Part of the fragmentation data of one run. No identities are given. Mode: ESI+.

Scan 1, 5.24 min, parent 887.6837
strong (>30%): 887.687 603.408 870.661
weak (<5%): 491.277 277.223 697.500 827.444 133.084 221.142 321.234

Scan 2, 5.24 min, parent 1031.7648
strong (>30%): 697.510 666.390
medium (5-30%): 775.531 638.450 410.376 1001.930 698.503 259.159
weak (<5%): 217.010

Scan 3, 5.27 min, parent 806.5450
strong (>30%): 806.550
medium (5-30%): 661.465 184.073
weak (<5%): 690.468 706.469 550.348 660.458 760.557 689.468 606.403 693.441 662.484 537.342 693.467 724.522 803.977

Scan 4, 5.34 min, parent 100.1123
strong (>30%): 55.057 83.087 100.114
weak (<5%): 53.041

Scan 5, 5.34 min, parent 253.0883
strong (>30%): 195.036 116.968 59.063
medium (5-30%): 253.090 134.978
weak (<5%): 88.938 114.951 152.989

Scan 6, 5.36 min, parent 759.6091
strong (>30%): 701.556
medium (5-30%): 184.073

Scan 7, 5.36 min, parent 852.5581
strong (>30%): 575.501 852.551
medium (5-30%): 835.531 184.072
weak (<5%): 834.585

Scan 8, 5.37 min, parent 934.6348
strong (>30%): 934.634 749.423
medium (5-30%): 693.361 527.299 637.299 731.412 805.484 581.236 471.236 675.349 415.174 619.287 563.225 583.361 861.546 639.422
weak (<5%): 787.473 843.533

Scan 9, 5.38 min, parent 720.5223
strong (>30%): 518.501 184.074 690.993 621.305 500.496 500.472 680.449 100.113 280.267
medium (5-30%): 262.248 651.437 185.073 680.431 650.398 345.995 346.016 680.397 650.433

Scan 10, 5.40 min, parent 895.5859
strong (>30%): 701.556
medium (5-30%): 895.583 184.073

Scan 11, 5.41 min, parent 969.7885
strong (>30%): 969.793 657.482 952.761
medium (5-30%): 291.218 233.176 175.132
weak (<5%): 955.574 117.091 909.546 523.395 779.494 407.316 821.523 407.289 59.051

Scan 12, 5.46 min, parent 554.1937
strong (>30%): 554.192 371.100 373.097 357.068 355.071 223.062 281.049 447.117
medium (5-30%): 266.998 283.049 372.101 268.995 207.031 356.069 431.086 343.013 341.020 225.061

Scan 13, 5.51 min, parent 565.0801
strong (>30%): 371.053
medium (5-30%): 195.036 329.006 310.993 565.087
weak (<5%): 268.945 353.042 116.967 369.877

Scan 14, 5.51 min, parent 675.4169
strong (>30%): 675.417
medium (5-30%): 184.073
weak (<5%): 657.519 673.318 673.383 673.281 615.434

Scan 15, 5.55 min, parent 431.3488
strong (>30%): 431.354 237.083 195.035
medium (5-30%): 116.968 167.070
weak (<5%): 165.092 166.096 151.076 134.976 371.068 165.054 207.100 413.336 221.141 305.251 152.994 189.089 175.076

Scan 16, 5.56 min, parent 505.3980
strong (>30%): 505.402 59.063
weak (<5%): 470.350 195.036 503.823

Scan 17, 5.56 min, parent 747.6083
strong (>30%): 689.555 184.072
medium (5-30%): 747.600

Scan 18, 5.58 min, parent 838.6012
strong (>30%): 780.549
medium (5-30%): 838.594 184.073

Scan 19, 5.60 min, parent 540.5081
strong (>30%): 540.507 327.201 59.062 195.036
medium (5-30%): 133.087 523.420 165.096 89.060 264.268 346.335 525.367
weak (<5%): 195.057 177.110 221.152 372.973 283.178 522.304 309.183

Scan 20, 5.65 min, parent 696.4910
strong (>30%): 679.454 696.488
medium (5-30%): 119.084 581.549 133.062 581.521
weak (<5%): 637.484 545.383 616.483 513.515

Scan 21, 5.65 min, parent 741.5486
strong (>30%): 741.543 682.475
medium (5-30%): 558.480 730.539
weak (<5%): 184.072 569.437 547.460 693.444 195.039

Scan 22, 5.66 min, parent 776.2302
strong (>30%): 776.231 593.447 717.441 355.071 730.535 371.101
medium (5-30%): 281.052 184.073 445.118 741.182 341.017 754.538 429.098 429.079 503.110 223.062 297.088
weak (<5%): 266.994

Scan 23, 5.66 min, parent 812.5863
strong (>30%): 754.534
medium (5-30%): 812.585 184.073

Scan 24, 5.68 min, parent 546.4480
strong (>30%): 546.448 100.113
medium (5-30%): 313.275 83.087 447.333
weak (<5%): 313.291 447.363 427.012 511.381 537.866 529.393 313.263 466.400 453.010 157.010 305.152 231.175

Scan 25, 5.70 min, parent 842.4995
strong (>30%): 842.502
medium (5-30%): 783.425 784.575 184.072 783.455
weak (<5%): 784.543 659.438 755.523 782.545 626.518 798.506 625.519 516.309 59.062 626.552 782.587 621.475 808.560

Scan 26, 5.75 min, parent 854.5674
strong (>30%): 854.564 577.517
medium (5-30%): 184.074 837.543
weak (<5%): 851.831

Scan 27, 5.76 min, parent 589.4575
strong (>30%): 589.464
medium (5-30%): 395.068 59.062 572.427 201.044 395.098 531.419 572.450 427.009
weak (<5%): 429.393 445.024 480.374 485.067

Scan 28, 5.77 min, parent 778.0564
strong (>30%): 719.459 595.467
medium (5-30%): 184.072 757.545 573.489 758.558 756.565 756.534 146.983

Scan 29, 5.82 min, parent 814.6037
strong (>30%): 756.549
medium (5-30%): 814.599 184.074

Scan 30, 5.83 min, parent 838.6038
strong (>30%): 780.550
medium (5-30%): 838.604 184.074

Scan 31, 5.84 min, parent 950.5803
strong (>30%): 756.551
medium (5-30%): 950.573 184.073

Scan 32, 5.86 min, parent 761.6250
strong (>30%): 703.571 184.073
medium (5-30%): 761.618

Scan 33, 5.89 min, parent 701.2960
strong (>30%): 184.074
medium (5-30%): 684.487 550.428 683.526

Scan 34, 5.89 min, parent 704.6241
strong (>30%): 184.074 185.076
medium (5-30%): 686.565 125.000 702.318 184.963
weak (<5%): 86.098 184.850

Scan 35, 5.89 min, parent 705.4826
strong (>30%): 184.074 185.077
medium (5-30%): 186.078 687.563
weak (<5%): 703.320 125.000

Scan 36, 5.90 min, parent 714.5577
strong (>30%): 703.571 184.073 666.482 542.490
medium (5-30%): 573.482 714.553 704.571 502.494
weak (<5%): 704.612

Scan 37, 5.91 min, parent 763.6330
strong (>30%): 705.577
medium (5-30%): 184.074 704.574 763.627 703.571 185.076
weak (<5%): 725.565 186.079 622.479

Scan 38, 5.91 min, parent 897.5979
strong (>30%): 703.572
medium (5-30%): 184.073 897.598

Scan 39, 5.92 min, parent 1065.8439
strong (>30%): 703.570 725.554
medium (5-30%): 1065.851 666.482 184.072 780.552 542.494 726.545 704.581 886.627
weak (<5%): 667.480

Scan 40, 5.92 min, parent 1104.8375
strong (>30%): 703.572 725.557 1104.834 726.558 704.576
medium (5-30%): 780.549 184.072 542.493 802.539 666.473 781.559
weak (<5%): 727.581 782.576 727.540 806.574 803.506 185.069 964.642

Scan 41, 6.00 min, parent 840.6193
strong (>30%): 782.563
medium (5-30%): 840.616 184.074

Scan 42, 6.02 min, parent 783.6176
strong (>30%): 184.074 185.077
medium (5-30%): 781.060 125.001
weak (<5%): 521.341 86.099

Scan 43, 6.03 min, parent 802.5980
strong (>30%): 744.549
medium (5-30%): 184.074 743.461
weak (<5%): 619.470 782.565

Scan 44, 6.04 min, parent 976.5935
strong (>30%): 782.567
medium (5-30%): 976.590 184.073

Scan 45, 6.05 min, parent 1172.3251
strong (>30%): 1172.326
medium (5-30%): 782.558 756.557 783.579 805.563 804.568 806.554 751.556 184.076 752.574 779.540 806.602 805.530 804.535 757.534
weak (<5%): 757.562 778.509 806.587

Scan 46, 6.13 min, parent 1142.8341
strong (>30%): 1038.556 1038.516 828.569 751.575 727.566 806.560 829.541
medium (5-30%): 725.539 828.533 830.579 752.567 728.540 729.592 829.588 728.576 769.477 184.073 727.533

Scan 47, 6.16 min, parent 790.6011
strong (>30%): 732.551
medium (5-30%): 790.599 184.074 369.350
weak (<5%): 404.388

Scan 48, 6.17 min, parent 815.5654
strong (>30%): 806.566 807.570
medium (5-30%): 184.074 808.573 815.575
weak (<5%): 757.552

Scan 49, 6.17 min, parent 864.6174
strong (>30%): 806.563
medium (5-30%): 864.618 184.074

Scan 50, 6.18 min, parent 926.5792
strong (>30%): 732.549
medium (5-30%): 926.578 184.073
weak (<5%): 806.565 828.550

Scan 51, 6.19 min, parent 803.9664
strong (>30%): 783.571 184.073 782.565 784.576
medium (5-30%): 621.476 745.476 185.076
weak (<5%): 745.559 781.034 619.475 124.999

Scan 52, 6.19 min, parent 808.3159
strong (>30%): 184.074 185.077
medium (5-30%): 186.078 805.982 125.001
weak (<5%): 86.098

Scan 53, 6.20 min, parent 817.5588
strong (>30%): 806.565 759.570 184.073
medium (5-30%): 807.570 808.569 809.577 769.477 645.483 810.586 758.567
weak (<5%): 185.078 634.482 770.470

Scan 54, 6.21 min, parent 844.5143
strong (>30%): 844.521
medium (5-30%): 785.453 786.579
weak (<5%): 184.073 645.487 807.555 783.571 785.573 628.538 661.459 369.353 623.508 628.561 162.954 806.577 785.604 782.552 841.802

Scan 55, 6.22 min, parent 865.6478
strong (>30%): 807.569
medium (5-30%): 184.074 806.565

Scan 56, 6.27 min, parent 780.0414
strong (>30%): 759.570 758.565 184.073 760.572
medium (5-30%): 721.475 185.077 597.484

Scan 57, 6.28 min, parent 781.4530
strong (>30%): 184.074 758.566 722.478 598.486
medium (5-30%): 759.565 760.569 761.573 721.472 597.482 576.503 621.485 745.475 146.981 762.579 575.502
weak (<5%): 185.076 779.035 763.599

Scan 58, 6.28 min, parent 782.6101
strong (>30%): 184.073
medium (5-30%): 780.058 125.000 496.338 185.068 184.962 185.169 184.851 86.098
weak (<5%): 526.325 478.325 184.865 599.498 166.063

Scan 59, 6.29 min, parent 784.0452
strong (>30%): 184.073
medium (5-30%): 185.076 125.000
weak (<5%): 781.054 186.078 86.098

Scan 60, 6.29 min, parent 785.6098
strong (>30%): 184.073 185.076 186.078
medium (5-30%): 783.056
weak (<5%): 187.080 125.000

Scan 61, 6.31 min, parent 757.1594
strong (>30%): 184.073
medium (5-30%): 185.080
weak (<5%): 502.327 124.998 186.072

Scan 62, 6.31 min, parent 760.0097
strong (>30%): 184.074 185.076
medium (5-30%): 125.000 757.136
weak (<5%): 86.098 186.078 184.963 497.341

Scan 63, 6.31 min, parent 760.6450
strong (>30%): 184.074 185.076 186.078
medium (5-30%): 758.135 125.000
weak (<5%): 184.963 86.098 497.339 498.345

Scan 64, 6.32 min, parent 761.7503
strong (>30%): 184.074 185.077 186.078
medium (5-30%): 759.132 187.081
weak (<5%): 125.000

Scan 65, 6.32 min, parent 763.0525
strong (>30%): 184.073 186.078 185.076
medium (5-30%): 187.082 760.134
weak (<5%): 86.097 188.081 124.999

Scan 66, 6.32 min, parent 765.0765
strong (>30%): 624.505 623.501
medium (5-30%): 579.531 580.535
weak (<5%): 313.271

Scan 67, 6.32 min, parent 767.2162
strong (>30%): 758.565 759.569
medium (5-30%): 184.074
weak (<5%): 756.135

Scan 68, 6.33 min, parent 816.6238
strong (>30%): 758.565
medium (5-30%): 184.073 816.616

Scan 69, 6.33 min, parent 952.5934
strong (>30%): 758.566
medium (5-30%): 952.591 184.073

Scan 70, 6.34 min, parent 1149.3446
strong (>30%): 758.566 782.563
medium (5-30%): 759.564 781.550 780.549 184.073 1149.338 783.572
weak (<5%): 760.582

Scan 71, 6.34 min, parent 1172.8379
strong (>30%): 780.552 758.567 782.567 804.546 1172.837
medium (5-30%): 830.576 805.550 759.555 783.574 184.074 808.569 781.555 793.571 830.543 806.562 808.617 721.461 781.592

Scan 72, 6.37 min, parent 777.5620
strong (>30%): 502.327 478.327 184.074 758.562 575.500 737.440
medium (5-30%): 649.414 759.564 521.302 623.520 490.297 775.049 664.257 579.538 637.415 443.250 503.337 772.527

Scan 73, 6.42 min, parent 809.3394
strong (>30%): 184.073 185.076
medium (5-30%): 806.989 125.000
weak (<5%): 86.098

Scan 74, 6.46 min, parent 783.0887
strong (>30%): 184.074
medium (5-30%): 185.076
weak (<5%): 780.546 781.550 758.566 759.570 125.000

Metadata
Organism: Homo sapiens
Method: positive mode QTOF
Clinical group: bipolar disorder (type I)
Material: fasted plasma
Data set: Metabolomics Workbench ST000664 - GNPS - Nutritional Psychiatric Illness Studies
